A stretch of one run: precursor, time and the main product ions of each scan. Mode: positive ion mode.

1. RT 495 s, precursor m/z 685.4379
x=685.437 y=100

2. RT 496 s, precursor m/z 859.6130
x=409.259 y=28
x=467.299 y=29
x=496.326 y=30
x=525.344 y=41
x=554.363 y=28
x=812.550 y=29
x=841.581 y=100
x=841.919 y=100
x=842.250 y=64
x=856.586 y=27

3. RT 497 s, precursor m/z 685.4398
x=685.439 y=100

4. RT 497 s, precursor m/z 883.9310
x=860.933 y=54
x=861.267 y=79
x=861.603 y=56
x=861.937 y=29
x=862.272 y=14
x=880.282 y=59
x=880.616 y=100
x=880.951 y=63
x=881.285 y=36
x=881.619 y=17

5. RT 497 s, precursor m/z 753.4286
x=88.076 y=12
x=685.439 y=100
x=686.442 y=47
x=687.445 y=14

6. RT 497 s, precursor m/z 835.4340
x=685.440 y=100
x=686.444 y=43
x=687.446 y=11

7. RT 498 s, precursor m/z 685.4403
x=685.439 y=100

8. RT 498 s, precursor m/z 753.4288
x=88.076 y=9
x=685.439 y=100
x=686.442 y=43
x=687.443 y=13

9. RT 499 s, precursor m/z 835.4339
x=685.439 y=100
x=686.444 y=46
x=687.445 y=13

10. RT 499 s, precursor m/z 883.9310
x=860.933 y=60
x=861.268 y=77
x=861.602 y=53
x=861.937 y=32
x=862.270 y=14
x=880.280 y=63
x=880.616 y=100
x=880.950 y=77
x=881.284 y=43
x=881.619 y=19

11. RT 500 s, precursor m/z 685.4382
x=685.438 y=100

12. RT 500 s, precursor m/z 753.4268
x=88.076 y=8
x=685.438 y=100
x=686.441 y=48
x=687.444 y=12

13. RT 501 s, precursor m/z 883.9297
x=860.931 y=55
x=861.267 y=69
x=861.600 y=53
x=861.936 y=30
x=862.269 y=10
x=880.278 y=62
x=880.613 y=100
x=880.948 y=69
x=881.282 y=42
x=881.616 y=17

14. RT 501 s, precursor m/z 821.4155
x=158.127 y=7
x=685.437 y=100
x=686.441 y=48
x=687.443 y=10

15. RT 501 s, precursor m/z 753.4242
x=88.076 y=10
x=685.436 y=100
x=686.438 y=40
x=687.446 y=11

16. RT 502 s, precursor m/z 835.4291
x=685.437 y=100
x=686.439 y=43
x=687.442 y=10

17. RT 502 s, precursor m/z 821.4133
x=158.127 y=9
x=685.436 y=100
x=686.439 y=42
x=687.442 y=10

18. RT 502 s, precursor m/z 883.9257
x=860.928 y=60
x=861.263 y=71
x=861.599 y=47
x=861.931 y=31
x=862.266 y=9
x=880.275 y=66
x=880.612 y=100
x=880.944 y=72
x=881.278 y=41
x=881.615 y=21

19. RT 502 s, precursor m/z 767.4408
x=102.093 y=30
x=685.435 y=100
x=686.439 y=48
x=687.444 y=13

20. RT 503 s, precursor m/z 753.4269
x=88.076 y=8
x=685.437 y=100
x=686.441 y=43
x=687.444 y=12

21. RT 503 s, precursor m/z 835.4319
x=685.438 y=100
x=686.441 y=42
x=687.443 y=10

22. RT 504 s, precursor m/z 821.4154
x=158.128 y=6
x=685.438 y=100
x=686.440 y=42
x=687.446 y=11

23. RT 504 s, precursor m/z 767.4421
x=102.094 y=25
x=685.438 y=100
x=686.440 y=44
x=687.446 y=9

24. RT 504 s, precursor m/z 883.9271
x=860.931 y=49
x=861.266 y=71
x=861.599 y=51
x=861.936 y=27
x=862.268 y=13
x=880.279 y=77
x=880.612 y=100
x=880.947 y=82
x=881.282 y=47
x=881.613 y=21

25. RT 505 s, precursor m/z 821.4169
x=158.127 y=6
x=685.439 y=100
x=686.441 y=43
x=687.444 y=11

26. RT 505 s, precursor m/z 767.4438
x=102.094 y=26
x=685.438 y=100
x=686.443 y=49
x=687.443 y=13

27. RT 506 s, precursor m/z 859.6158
x=380.240 y=43
x=409.260 y=49
x=438.281 y=87
x=496.324 y=54
x=525.348 y=100
x=525.857 y=43
x=554.373 y=55
x=641.441 y=58
x=685.441 y=68
x=841.588 y=84

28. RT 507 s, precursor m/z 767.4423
x=102.094 y=24
x=685.438 y=100
x=686.440 y=45
x=687.443 y=8

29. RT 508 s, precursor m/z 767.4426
x=102.094 y=28
x=685.436 y=100
x=686.441 y=41
x=687.445 y=9

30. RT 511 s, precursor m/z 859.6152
x=186.101 y=52
x=380.239 y=48
x=438.280 y=81
x=447.286 y=61
x=467.303 y=100
x=496.326 y=77
x=496.826 y=51
x=505.326 y=57
x=554.367 y=84
x=554.871 y=61

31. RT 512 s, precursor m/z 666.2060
x=495.260 y=13
x=519.262 y=15
x=551.334 y=16
x=607.397 y=14
x=651.442 y=14
x=651.694 y=16
x=651.946 y=17
x=662.704 y=16
x=663.453 y=12
x=666.205 y=100

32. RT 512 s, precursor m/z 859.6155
x=175.108 y=62
x=409.261 y=90
x=438.281 y=70
x=467.303 y=93
x=496.327 y=82
x=496.826 y=59
x=525.354 y=72
x=554.366 y=100
x=583.388 y=72
x=838.569 y=57

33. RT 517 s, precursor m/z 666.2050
x=519.261 y=17
x=551.326 y=8
x=607.390 y=9
x=651.443 y=13
x=651.693 y=25
x=651.941 y=15
x=662.705 y=12
x=662.953 y=19
x=663.459 y=10
x=666.203 y=100

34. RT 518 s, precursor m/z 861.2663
x=409.258 y=2
x=438.281 y=1
x=467.303 y=1
x=496.328 y=1
x=496.826 y=1
x=525.352 y=1
x=554.367 y=1
x=583.391 y=1
x=612.414 y=1
x=861.266 y=100

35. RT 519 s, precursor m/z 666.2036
x=495.265 y=11
x=519.260 y=14
x=551.324 y=7
x=651.444 y=9
x=651.695 y=18
x=651.941 y=7
x=662.699 y=11
x=662.950 y=9
x=663.455 y=7
x=666.206 y=100

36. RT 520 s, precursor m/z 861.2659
x=186.101 y=1
x=409.257 y=2
x=438.282 y=1
x=467.302 y=2
x=496.327 y=1
x=525.346 y=1
x=554.368 y=1
x=583.392 y=1
x=737.512 y=1
x=861.266 y=100

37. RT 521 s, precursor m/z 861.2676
x=186.099 y=1
x=409.257 y=1
x=438.281 y=1
x=496.324 y=1
x=525.347 y=1
x=554.367 y=1
x=583.390 y=1
x=612.410 y=1
x=699.477 y=1
x=861.266 y=100

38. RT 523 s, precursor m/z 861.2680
x=380.237 y=1
x=409.260 y=1
x=438.279 y=1
x=467.302 y=1
x=496.327 y=2
x=496.827 y=1
x=525.350 y=2
x=525.853 y=1
x=554.371 y=1
x=861.266 y=100

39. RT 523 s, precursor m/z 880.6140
x=438.284 y=2
x=496.325 y=2
x=838.074 y=3
x=860.932 y=38
x=861.266 y=56
x=861.601 y=31
x=861.935 y=19
x=862.268 y=9
x=862.602 y=3
x=880.615 y=100

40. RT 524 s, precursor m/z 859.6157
x=409.262 y=81
x=467.304 y=100
x=496.325 y=93
x=525.347 y=85
x=554.372 y=67
x=612.408 y=79
x=795.548 y=68
x=816.301 y=89
x=857.325 y=67
x=857.549 y=74

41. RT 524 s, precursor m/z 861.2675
x=409.261 y=1
x=438.284 y=1
x=467.303 y=1
x=467.806 y=1
x=496.326 y=1
x=525.348 y=1
x=554.369 y=1
x=554.872 y=1
x=816.559 y=2
x=861.267 y=100

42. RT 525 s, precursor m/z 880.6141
x=438.283 y=2
x=554.368 y=2
x=838.066 y=3
x=860.932 y=39
x=861.267 y=47
x=861.602 y=34
x=861.936 y=16
x=862.268 y=6
x=862.603 y=3
x=880.613 y=100

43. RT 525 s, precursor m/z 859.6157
x=389.245 y=57
x=409.258 y=100
x=438.276 y=76
x=467.303 y=60
x=467.806 y=77
x=496.323 y=74
x=525.345 y=56
x=554.868 y=54
x=816.299 y=55
x=857.059 y=58

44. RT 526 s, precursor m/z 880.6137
x=838.321 y=3
x=860.932 y=36
x=861.264 y=50
x=861.599 y=32
x=861.933 y=17
x=862.268 y=5
x=862.604 y=4
x=878.107 y=2
x=878.349 y=3
x=880.612 y=100

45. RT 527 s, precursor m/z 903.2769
x=860.931 y=26
x=861.262 y=37
x=880.276 y=90
x=880.612 y=96
x=880.947 y=77
x=881.279 y=39
x=899.625 y=54
x=899.960 y=100
x=900.294 y=70
x=900.630 y=39

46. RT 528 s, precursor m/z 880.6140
x=838.317 y=2
x=860.932 y=31
x=861.266 y=40
x=861.601 y=32
x=861.936 y=17
x=862.273 y=7
x=862.600 y=2
x=863.835 y=3
x=878.349 y=2
x=880.614 y=100

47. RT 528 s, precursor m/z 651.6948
x=172.955 y=5
x=186.972 y=7
x=244.112 y=13
x=254.965 y=5
x=310.202 y=6
x=519.258 y=11
x=520.256 y=7
x=554.872 y=6
x=649.331 y=6
x=651.692 y=100

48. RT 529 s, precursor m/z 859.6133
x=117.059 y=89
x=409.262 y=94
x=438.283 y=61
x=447.285 y=60
x=467.305 y=79
x=496.326 y=100
x=525.345 y=65
x=554.367 y=66
x=670.455 y=60
x=816.295 y=69

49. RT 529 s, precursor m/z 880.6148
x=467.306 y=2
x=838.063 y=2
x=838.319 y=2
x=860.931 y=25
x=861.267 y=36
x=861.602 y=28
x=861.935 y=12
x=862.268 y=4
x=863.840 y=3
x=880.614 y=100

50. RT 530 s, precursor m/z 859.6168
x=409.260 y=55
x=467.305 y=68
x=467.804 y=51
x=496.323 y=100
x=525.349 y=64
x=679.463 y=52
x=816.307 y=62
x=819.800 y=51
x=857.566 y=74
x=857.808 y=51

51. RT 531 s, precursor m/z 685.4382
x=666.200 y=1
x=666.458 y=1
x=685.438 y=100

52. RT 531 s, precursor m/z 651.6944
x=172.955 y=8
x=240.948 y=7
x=244.111 y=24
x=254.966 y=8
x=519.258 y=24
x=520.254 y=8
x=554.877 y=8
x=583.386 y=6
x=649.337 y=8
x=651.691 y=100

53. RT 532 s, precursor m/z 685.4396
x=665.957 y=1
x=666.203 y=1
x=685.439 y=100

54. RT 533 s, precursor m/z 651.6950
x=169.111 y=7
x=172.956 y=7
x=237.087 y=7
x=244.111 y=15
x=438.282 y=8
x=519.256 y=26
x=612.417 y=6
x=649.353 y=6
x=649.448 y=7
x=651.693 y=100

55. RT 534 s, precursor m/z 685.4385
x=665.950 y=1
x=666.206 y=1
x=666.456 y=1
x=685.438 y=100

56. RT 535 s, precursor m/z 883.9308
x=860.932 y=20
x=861.268 y=25
x=861.602 y=20
x=861.936 y=10
x=880.280 y=60
x=880.615 y=100
x=880.950 y=75
x=881.284 y=42
x=881.617 y=17
x=881.954 y=7

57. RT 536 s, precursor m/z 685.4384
x=666.205 y=1
x=666.455 y=1
x=685.438 y=100

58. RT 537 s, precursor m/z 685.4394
x=665.955 y=1
x=666.203 y=1
x=666.456 y=1
x=685.439 y=100

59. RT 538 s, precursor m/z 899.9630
x=879.946 y=9
x=880.281 y=71
x=880.614 y=84
x=880.950 y=57
x=881.283 y=36
x=881.620 y=18
x=895.966 y=11
x=896.296 y=9
x=897.838 y=8
x=899.963 y=100

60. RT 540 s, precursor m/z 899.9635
x=880.279 y=88
x=880.614 y=96
x=880.952 y=85
x=881.284 y=36
x=881.618 y=16
x=895.956 y=15
x=896.290 y=13
x=896.619 y=8
x=898.092 y=8
x=899.962 y=100

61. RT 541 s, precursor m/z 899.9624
x=880.281 y=72
x=880.613 y=86
x=880.948 y=64
x=881.285 y=32
x=881.619 y=15
x=895.962 y=11
x=896.300 y=8
x=897.831 y=10
x=898.096 y=7
x=899.963 y=100

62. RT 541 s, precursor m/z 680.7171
x=551.331 y=11
x=665.954 y=34
x=666.206 y=20
x=666.456 y=25
x=676.959 y=9
x=677.213 y=26
x=677.464 y=41
x=677.714 y=17
x=677.967 y=8
x=680.714 y=100

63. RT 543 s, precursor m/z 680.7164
x=663.459 y=10
x=665.958 y=25
x=666.205 y=31
x=666.455 y=30
x=666.711 y=14
x=676.967 y=12
x=677.213 y=49
x=677.464 y=48
x=677.716 y=23
x=680.717 y=100

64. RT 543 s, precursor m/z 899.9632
x=879.941 y=7
x=880.278 y=73
x=880.617 y=100
x=880.951 y=69
x=881.285 y=46
x=881.617 y=16
x=895.954 y=11
x=896.295 y=11
x=898.090 y=8
x=899.963 y=95

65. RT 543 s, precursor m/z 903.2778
x=880.279 y=66
x=880.614 y=86
x=880.950 y=59
x=881.284 y=37
x=881.617 y=14
x=899.628 y=57
x=899.962 y=100
x=900.296 y=78
x=900.629 y=44
x=900.967 y=18

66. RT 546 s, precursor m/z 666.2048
x=172.954 y=3
x=228.966 y=3
x=254.965 y=3
x=467.302 y=3
x=519.254 y=12
x=520.260 y=3
x=651.442 y=4
x=651.688 y=3
x=651.950 y=8
x=666.202 y=100

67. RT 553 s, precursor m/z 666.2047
x=200.931 y=8
x=214.945 y=19
x=228.964 y=19
x=254.964 y=7
x=378.961 y=6
x=440.246 y=7
x=519.257 y=26
x=520.261 y=5
x=664.337 y=8
x=666.205 y=100

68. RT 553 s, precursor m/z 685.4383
x=186.972 y=5
x=214.948 y=7
x=228.964 y=3
x=230.096 y=5
x=243.119 y=5
x=519.254 y=5
x=520.259 y=4
x=665.951 y=5
x=666.194 y=4
x=685.438 y=100

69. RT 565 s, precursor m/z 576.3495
x=110.039 y=63
x=116.039 y=21
x=178.109 y=22
x=183.125 y=82
x=211.123 y=77
x=223.135 y=100
x=251.133 y=84
x=252.139 y=21
x=314.159 y=21
x=326.194 y=35

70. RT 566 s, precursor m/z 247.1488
x=83.024 y=10
x=93.035 y=4
x=107.027 y=5
x=110.039 y=12
x=120.049 y=10
x=124.056 y=100
x=125.059 y=8
x=148.060 y=21
x=149.061 y=4
x=165.088 y=8

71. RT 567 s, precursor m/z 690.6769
x=120.050 y=24
x=226.099 y=27
x=278.136 y=19
x=323.159 y=25
x=331.149 y=43
x=397.160 y=16
x=428.207 y=100
x=429.209 y=24
x=485.233 y=22
x=673.341 y=20

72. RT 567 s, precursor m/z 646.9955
x=120.050 y=33
x=226.100 y=29
x=266.110 y=28
x=278.136 y=20
x=323.158 y=25
x=331.150 y=35
x=363.166 y=23
x=419.712 y=31
x=428.206 y=100
x=429.208 y=22

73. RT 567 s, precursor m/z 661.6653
x=120.049 y=17
x=147.048 y=13
x=244.112 y=71
x=269.091 y=14
x=278.134 y=14
x=296.145 y=12
x=341.171 y=100
x=342.173 y=21
x=395.221 y=12
x=397.160 y=12

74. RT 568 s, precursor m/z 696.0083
x=195.091 y=16
x=212.118 y=23
x=226.099 y=20
x=323.158 y=29
x=331.149 y=41
x=341.169 y=19
x=428.207 y=100
x=429.212 y=26
x=526.265 y=16
x=673.341 y=16

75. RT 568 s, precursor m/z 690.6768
x=120.050 y=25
x=195.091 y=19
x=226.099 y=20
x=269.090 y=26
x=323.158 y=27
x=331.150 y=46
x=397.157 y=20
x=428.207 y=100
x=429.208 y=24
x=485.234 y=19

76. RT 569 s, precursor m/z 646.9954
x=120.049 y=40
x=226.100 y=35
x=266.109 y=35
x=278.134 y=33
x=323.159 y=32
x=331.149 y=47
x=363.166 y=27
x=419.712 y=27
x=428.207 y=100
x=429.209 y=25

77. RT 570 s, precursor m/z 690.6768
x=120.049 y=26
x=226.100 y=26
x=269.090 y=26
x=278.135 y=20
x=323.159 y=25
x=331.150 y=45
x=428.207 y=100
x=429.210 y=27
x=485.236 y=18
x=673.343 y=19

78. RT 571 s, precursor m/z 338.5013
x=70.026 y=26
x=84.044 y=21
x=110.039 y=100
x=120.049 y=14
x=129.072 y=26
x=130.057 y=19
x=147.085 y=24
x=217.111 y=17
x=244.148 y=48
x=292.972 y=15

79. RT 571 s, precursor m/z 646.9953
x=110.038 y=22
x=120.049 y=39
x=195.090 y=24
x=226.098 y=30
x=266.110 y=37
x=323.160 y=27
x=331.149 y=50
x=363.168 y=36
x=419.712 y=35
x=428.208 y=100

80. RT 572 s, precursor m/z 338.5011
x=70.026 y=20
x=84.044 y=18
x=110.038 y=100
x=120.049 y=14
x=129.072 y=27
x=130.056 y=15
x=147.085 y=35
x=217.113 y=15
x=244.146 y=55
x=292.972 y=14

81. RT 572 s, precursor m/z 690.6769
x=120.050 y=25
x=195.090 y=18
x=226.099 y=24
x=269.091 y=25
x=323.160 y=22
x=331.149 y=43
x=380.164 y=18
x=428.207 y=100
x=429.209 y=21
x=673.343 y=17

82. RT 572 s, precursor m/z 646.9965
x=120.049 y=31
x=226.099 y=36
x=266.108 y=32
x=278.135 y=27
x=331.148 y=50
x=363.166 y=32
x=428.207 y=100
x=429.210 y=23
x=558.285 y=23
x=616.827 y=23

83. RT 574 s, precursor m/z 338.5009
x=70.025 y=22
x=84.044 y=21
x=110.039 y=100
x=120.050 y=12
x=129.072 y=28
x=130.056 y=19
x=147.085 y=31
x=217.113 y=20
x=244.148 y=51
x=292.970 y=18

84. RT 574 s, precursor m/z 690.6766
x=120.050 y=21
x=195.090 y=20
x=226.099 y=20
x=269.091 y=19
x=323.160 y=25
x=331.149 y=37
x=380.163 y=17
x=428.207 y=100
x=429.207 y=25
x=673.341 y=17

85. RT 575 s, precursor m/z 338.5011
x=70.025 y=22
x=84.044 y=17
x=110.038 y=100
x=120.049 y=14
x=129.072 y=28
x=130.056 y=19
x=147.085 y=25
x=217.113 y=16
x=244.148 y=53
x=292.970 y=18

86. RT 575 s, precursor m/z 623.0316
x=331.943 y=13
x=393.962 y=23
x=413.969 y=13
x=415.964 y=14
x=455.979 y=20
x=475.988 y=25
x=477.984 y=38
x=540.003 y=100
x=558.015 y=33
x=623.031 y=83

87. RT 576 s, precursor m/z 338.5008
x=70.025 y=24
x=84.043 y=18
x=110.039 y=100
x=120.049 y=15
x=129.072 y=29
x=130.057 y=19
x=147.085 y=29
x=217.112 y=15
x=244.147 y=47
x=292.970 y=16

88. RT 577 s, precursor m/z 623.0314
x=331.941 y=14
x=393.963 y=22
x=413.968 y=17
x=415.964 y=14
x=455.981 y=20
x=475.989 y=22
x=477.983 y=43
x=540.003 y=100
x=558.014 y=32
x=623.031 y=87

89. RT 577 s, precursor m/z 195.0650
x=70.918 y=14
x=72.898 y=35
x=110.038 y=29
x=114.915 y=15
x=123.012 y=18
x=132.928 y=100
x=138.037 y=97
x=142.925 y=29
x=150.941 y=97
x=195.064 y=32

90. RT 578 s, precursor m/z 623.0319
x=331.942 y=14
x=393.962 y=24
x=413.968 y=17
x=415.965 y=15
x=455.983 y=23
x=475.988 y=23
x=477.985 y=37
x=540.003 y=100
x=558.014 y=35
x=623.031 y=78

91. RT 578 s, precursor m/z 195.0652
x=70.919 y=16
x=72.898 y=19
x=110.038 y=32
x=111.952 y=10
x=123.012 y=15
x=132.928 y=82
x=138.037 y=100
x=142.925 y=19
x=150.942 y=69
x=195.065 y=25

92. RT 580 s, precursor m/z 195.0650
x=70.918 y=15
x=72.898 y=24
x=110.039 y=44
x=114.915 y=10
x=123.011 y=18
x=132.929 y=55
x=138.037 y=100
x=142.925 y=15
x=150.942 y=56
x=195.065 y=25

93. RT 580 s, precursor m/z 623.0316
x=331.942 y=13
x=393.962 y=23
x=413.970 y=15
x=415.964 y=12
x=455.981 y=21
x=475.989 y=22
x=477.984 y=38
x=540.003 y=100
x=558.013 y=34
x=623.031 y=86

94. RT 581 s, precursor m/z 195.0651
x=70.919 y=11
x=72.898 y=17
x=83.023 y=9
x=110.038 y=36
x=123.012 y=16
x=132.929 y=44
x=138.037 y=100
x=142.926 y=12
x=150.941 y=43
x=195.065 y=25

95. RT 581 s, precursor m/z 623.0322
x=331.943 y=14
x=393.962 y=23
x=413.970 y=14
x=415.965 y=13
x=455.982 y=21
x=475.988 y=22
x=477.985 y=39
x=540.004 y=100
x=558.015 y=32
x=623.031 y=86

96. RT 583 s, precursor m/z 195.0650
x=70.918 y=8
x=72.898 y=13
x=83.023 y=12
x=110.039 y=47
x=123.012 y=14
x=132.929 y=44
x=138.037 y=100
x=142.926 y=11
x=150.942 y=34
x=195.065 y=22

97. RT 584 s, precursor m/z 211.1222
x=70.026 y=18
x=83.023 y=11
x=93.010 y=15
x=98.025 y=9
x=110.038 y=100
x=132.929 y=11
x=138.098 y=13
x=154.047 y=13
x=156.051 y=11
x=211.123 y=9

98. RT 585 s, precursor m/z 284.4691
x=70.026 y=14
x=110.038 y=100
x=111.043 y=8
x=129.072 y=8
x=156.050 y=34
x=207.103 y=9
x=211.098 y=36
x=228.126 y=13
x=231.105 y=10
x=235.099 y=25

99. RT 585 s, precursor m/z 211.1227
x=70.026 y=24
x=83.023 y=17
x=93.009 y=20
x=98.025 y=16
x=110.038 y=100
x=132.929 y=10
x=138.100 y=12
x=154.047 y=15
x=156.049 y=11
x=211.123 y=10

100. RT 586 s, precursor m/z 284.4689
x=70.025 y=19
x=110.039 y=100
x=156.050 y=41
x=166.035 y=9
x=207.103 y=10
x=211.098 y=37
x=217.089 y=8
x=228.126 y=12
x=231.105 y=11
x=235.100 y=25

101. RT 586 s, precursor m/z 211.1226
x=70.026 y=22
x=83.023 y=15
x=93.009 y=14
x=110.038 y=100
x=138.099 y=11
x=150.942 y=11
x=154.047 y=18
x=156.049 y=18
x=162.077 y=10
x=211.123 y=11

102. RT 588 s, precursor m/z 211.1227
x=70.026 y=22
x=83.023 y=19
x=93.010 y=23
x=98.025 y=14
x=110.038 y=100
x=132.927 y=16
x=150.942 y=13
x=154.046 y=16
x=156.050 y=18
x=162.077 y=9

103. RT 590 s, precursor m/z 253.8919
x=70.025 y=22
x=84.044 y=22
x=98.941 y=11
x=110.038 y=100
x=129.072 y=17
x=132.929 y=24
x=150.942 y=19
x=156.050 y=47
x=176.094 y=11
x=231.104 y=27

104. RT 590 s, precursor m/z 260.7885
x=70.026 y=19
x=98.941 y=62
x=110.038 y=100
x=111.044 y=14
x=116.954 y=28
x=130.972 y=17
x=156.050 y=36
x=162.076 y=12
x=207.101 y=12
x=235.102 y=17

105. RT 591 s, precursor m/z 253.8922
x=70.026 y=27
x=84.043 y=24
x=110.038 y=100
x=112.054 y=11
x=129.072 y=22
x=132.928 y=29
x=150.942 y=21
x=156.050 y=35
x=176.093 y=14
x=231.104 y=24

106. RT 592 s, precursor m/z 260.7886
x=70.025 y=24
x=98.941 y=65
x=110.038 y=100
x=111.043 y=11
x=116.954 y=30
x=130.971 y=12
x=134.968 y=13
x=156.049 y=32
x=162.077 y=16
x=235.099 y=26

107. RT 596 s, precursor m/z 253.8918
x=70.026 y=19
x=84.043 y=15
x=110.038 y=100
x=112.054 y=14
x=132.928 y=61
x=150.941 y=56
x=156.049 y=46
x=176.094 y=17
x=191.950 y=16
x=231.105 y=31

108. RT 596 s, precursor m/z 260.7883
x=70.026 y=13
x=98.941 y=77
x=110.038 y=100
x=112.054 y=11
x=116.954 y=35
x=134.967 y=15
x=156.050 y=44
x=162.077 y=16
x=207.104 y=17
x=235.101 y=24

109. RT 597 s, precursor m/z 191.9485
x=83.023 y=13
x=109.006 y=7
x=110.038 y=30
x=123.011 y=16
x=132.929 y=7
x=138.037 y=100

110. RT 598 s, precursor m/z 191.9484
x=83.024 y=10
x=110.038 y=33
x=123.012 y=16
x=138.037 y=100

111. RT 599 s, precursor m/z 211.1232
x=70.025 y=60
x=83.024 y=22
x=98.026 y=26
x=110.038 y=100
x=132.929 y=63
x=138.100 y=38
x=142.926 y=18
x=150.942 y=80
x=154.047 y=47
x=211.122 y=41

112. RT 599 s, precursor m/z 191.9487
x=83.023 y=9
x=109.007 y=5
x=110.039 y=30
x=123.011 y=17
x=132.928 y=4
x=138.037 y=100

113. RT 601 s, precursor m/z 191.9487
x=72.898 y=6
x=83.023 y=8
x=109.007 y=4
x=110.038 y=18
x=123.012 y=10
x=132.928 y=6
x=138.037 y=100
x=150.943 y=5

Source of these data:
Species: Paenibacillus
Instrument: impact HD
Material: bacterial culture extract
Medium: BHI
Time: 48 h
Data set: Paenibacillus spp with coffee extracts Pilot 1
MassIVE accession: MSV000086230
